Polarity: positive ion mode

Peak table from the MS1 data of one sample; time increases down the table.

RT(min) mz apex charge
18.07 263.870 4.3e1 -
18.07 136.462 1.5e1 -
18.07 151.949 8.1e0 -
18.08 155.990 2.0e1 -
18.08 127.454 1.6e1 -
18.08 213.889 1.1e1 -
18.08 105.960 1.0e1 -
18.08 223.995 9.3e0 -
18.09 480.722 3.4e1 -
18.09 334.784 1.2e1 -
18.09 122.962 5.1e0 -
18.10 318.789 2.3e1 -
18.10 276.890 2.9e1 -
18.10 509.719 2.9e1 -
18.10 185.923 1.7e1 -
18.10 510.703 7.1e0 -
18.10 513.840 5.2e0 -
18.10 186.415 5.1e0 -
18.11 109.021 1.0e1 -
18.11 373.792 5.1e0 -
18.12 316.791 6.1e0 -
18.13 169.983 3.4e1 -
18.13 117.936 2.7e1 -
18.13 293.848 1.1e1 -
18.14 525.713 1.2e1 -
18.14 127.961 1.2e1 -
18.14 126.950 8.8e0 -
18.14 124.955 8.1e0 -
18.15 259.890 4.6e1 -
18.15 193.920 1.4e1 -
18.15 108.961 1.0e1 -
18.15 303.887 4.1e1 -
18.15 276.900 3.5e1 -
18.16 143.960 3.9e1 -
18.16 318.796 3.6e1 -
18.16 155.985 1.5e1 -
18.16 334.867 1.0e1 -
18.16 103.960 8.1e0 -
18.17 260.879 2.0e1 -
18.17 406.790 1.7e1 -
18.17 332.788 7.1e0 -
18.17 669.574 6.1e0 -
18.19 244.873 3.1e1 -
18.19 110.517 1.2e1 -
18.20 304.895 2.5e1 -
18.20 235.874 1.9e1 -
18.20 112.013 1.5e1 -
18.21 158.001 1.8e1 -
18.21 230.874 6.1e0 -
18.21 262.866 1.5e1 -
18.22 184.984 1.9e1 -
18.23 480.727 1.6e1 -
18.23 149.948 9.1e0 -
18.24 115.970 3.7e1 -
18.24 140.959 2.2e1 -
18.24 101.967 8.1e0 -
18.25 131.971 1.5e1 -
18.26 125.972 1.1e1 -
18.26 100.934 9.4e0 -
18.26 113.021 6.1e0 -
18.26 143.962 4.7e1 -
18.26 453.776 2.3e1 -
18.27 112.962 3.4e1 -
18.27 235.870 1.6e1 -
18.27 270.888 1.0e1 -
18.27 160.970 8.1e0 -
18.28 242.894 1.2e1 -
18.28 105.959 1.0e1 -
18.29 408.790 3.9e1 -
18.29 102.014 1.2e1 -
18.29 247.858 1.2e1 -
18.30 145.929 4.2e1 -
18.30 126.965 1.9e1 -
18.30 291.862 1.4e1 -
18.31 117.937 2.8e1 -
18.31 256.895 1.7e1 -
18.31 144.986 6.1e0 -
18.31 284.895 6.1e0 -
18.32 112.960 2.8e1 -
18.32 110.520 5.1e0 -
18.33 140.953 1.7e1 -
18.33 171.992 1.1e1 -
18.34 193.923 1.6e1 -
18.36 318.792 1.9e1 -
18.36 107.950 1.2e1 -
18.37 125.967 1.4e1 -
18.37 135.944 1.2e1 -
18.37 124.953 6.1e0 -
18.39 241.886 2.0e1 -
18.39 103.957 7.1e0 -
18.40 115.972 2.5e1 -
18.40 155.975 7.1e0 -
18.41 303.889 1.6e1 -
18.41 144.937 5.6e0 -
18.41 131.938 5.5e0 -
18.43 112.964 1.5e1 -
18.43 213.887 8.1e0 -
18.43 412.768 6.1e0 -
18.43 263.870 3.4e1 -
18.43 408.783 2.5e1 -
18.43 235.875 1.1e1 -
18.43 285.869 5.1e0 -
18.44 100.511 1.0e1 -
18.44 101.038 5.1e0 -
18.45 158.004 1.9e1 -
18.47 135.948 2.5e1 -
18.47 137.965 1.3e1 -
18.47 116.972 7.1e0 -
18.48 304.889 1.3e1 -
18.50 182.980 3.8e1 -
18.50 262.859 1.2e1 -
18.50 512.824 8.5e0 -
18.50 111.018 8.0e0 -
18.53 142.961 4.0e1 -
18.53 139.964 3.6e1 -
18.54 111.984 1.1e1 -
18.54 406.790 9.1e0 -
18.54 338.841 8.1e0 -
18.54 108.961 8.0e0 -
18.54 255.838 5.1e0 -
18.55 143.962 4.4e1 -
18.55 163.939 1.2e1 -
18.55 130.005 6.8e0 -
18.56 186.960 4.2e1 -
18.56 318.797 1.3e1 -
18.57 163.943 2.3e1 -
18.58 159.969 2.6e1 -
18.58 107.953 2.4e1 -
18.58 111.970 1.7e1 -
18.59 142.964 4.4e1 -
18.59 193.925 8.1e0 -
18.59 263.867 2.7e1 -
18.59 135.947 2.3e1 -
18.60 154.966 1.5e1 -
18.61 145.936 4.1e1 -
18.61 100.934 2.4e1 -
18.61 140.997 8.1e0 -
18.63 102.012 8.2e0 -
18.65 186.956 3.9e1 -
18.65 159.968 2.5e1 -
18.65 115.968 1.1e1 -
18.65 391.272 5.1e0 -
18.65 195.914 8.1e0 -
18.65 244.871 6.1e0 -
18.66 512.821 1.0e1 -
18.66 256.900 1.0e1 -
18.67 363.785 1.3e1 -
18.67 129.967 5.1e0 -
18.68 145.955 1.8e1 -
18.70 235.870 1.1e1 -
18.70 217.862 1.1e1 -
18.71 246.864 2.8e1 -
18.73 111.967 1.3e1 -
18.77 146.937 2.8e1 -
18.79 246.860 2.5e1 -
18.80 263.868 2.1e1 -
18.80 139.026 7.1e0 -
18.80 129.032 5.1e0 -
18.81 115.963 6.7e0 -
18.81 137.972 6.3e0 -
18.84 142.963 3.4e1 -
18.84 111.973 9.5e0 -
18.84 158.008 9.1e0 -
18.84 281.049 6.1e0 -
18.85 107.952 2.5e1 -
18.87 116.944 1.3e1 -
18.87 217.867 7.1e0 -
18.87 143.958 4.2e1 -
18.88 408.791 1.6e1 -
18.88 453.771 9.1e0 -
18.89 145.930 4.6e1 -
18.90 159.970 1.5e1 -
18.92 258.883 3.2e1 -
18.92 115.971 9.1e0 -
18.92 195.908 9.1e0 -
18.94 163.939 2.2e1 -
18.97 146.938 2.8e1 -
18.97 136.959 6.1e0 -
18.98 158.004 8.1e0 -
18.98 117.936 4.4e1 -
18.98 143.961 3.6e1 -
18.99 100.935 2.1e1 -
18.99 159.967 1.8e1 -
18.99 102.089 5.1e0 -
19.00 139.965 2.5e1 -
19.00 246.868 1.4e1 -
19.00 130.011 8.1e0 -
19.00 139.024 8.1e0 -
19.00 105.960 5.1e0 -
19.02 126.957 7.4e0 -
19.03 131.966 6.1e0 -
19.03 137.964 8.1e0 -
19.04 186.957 3.1e1 -
19.06 114.970 1.6e1 -
19.06 453.773 1.2e1 -
19.06 101.960 8.7e0 -
19.06 111.028 7.1e0 -
19.08 142.964 2.7e1 -
19.09 146.933 2.7e1 -
19.09 313.052 5.1e0 -
19.09 139.961 1.6e1 -
19.10 106.992 8.1e0 -
19.10 275.905 6.1e0 -
19.11 408.793 1.2e1 -
19.12 124.955 5.8e0 -
19.13 107.950 2.4e1 -
19.14 453.790 9.1e0 -
19.15 146.940 2.1e1 -
19.15 246.861 1.7e1 -
19.15 116.945 5.1e0 -
19.16 195.920 1.5e1 -
19.16 154.968 6.3e0 -
19.18 139.966 1.8e1 -
19.18 163.941 1.6e1 -
19.19 235.873 9.2e0 -
19.21 129.953 7.1e0 -
19.23 105.965 5.1e0 -
19.25 143.959 3.3e1 -
19.26 107.956 2.1e1 -
19.27 186.950 1.8e1 -
19.28 100.932 2.0e1 -
19.29 147.952 7.1e0 -
19.30 115.937 6.1e0 -
19.31 149.950 7.1e0 -
19.34 184.990 1.1e1 -
19.35 182.964 1.6e1 -
19.36 139.964 1.8e1 -
19.36 158.003 1.3e1 -
19.36 159.962 1.2e1 -
19.36 101.046 5.1e0 -
19.37 163.942 1.4e1 -
19.41 142.964 1.8e1 -
19.41 262.863 1.6e1 -
19.41 101.966 8.1e0 -
19.41 140.999 7.1e0 -
19.41 241.885 1.1e1 -
19.41 139.024 7.1e0 -
19.43 101.041 5.1e0 -
19.44 184.992 7.5e0 -
19.45 143.964 2.9e1 -
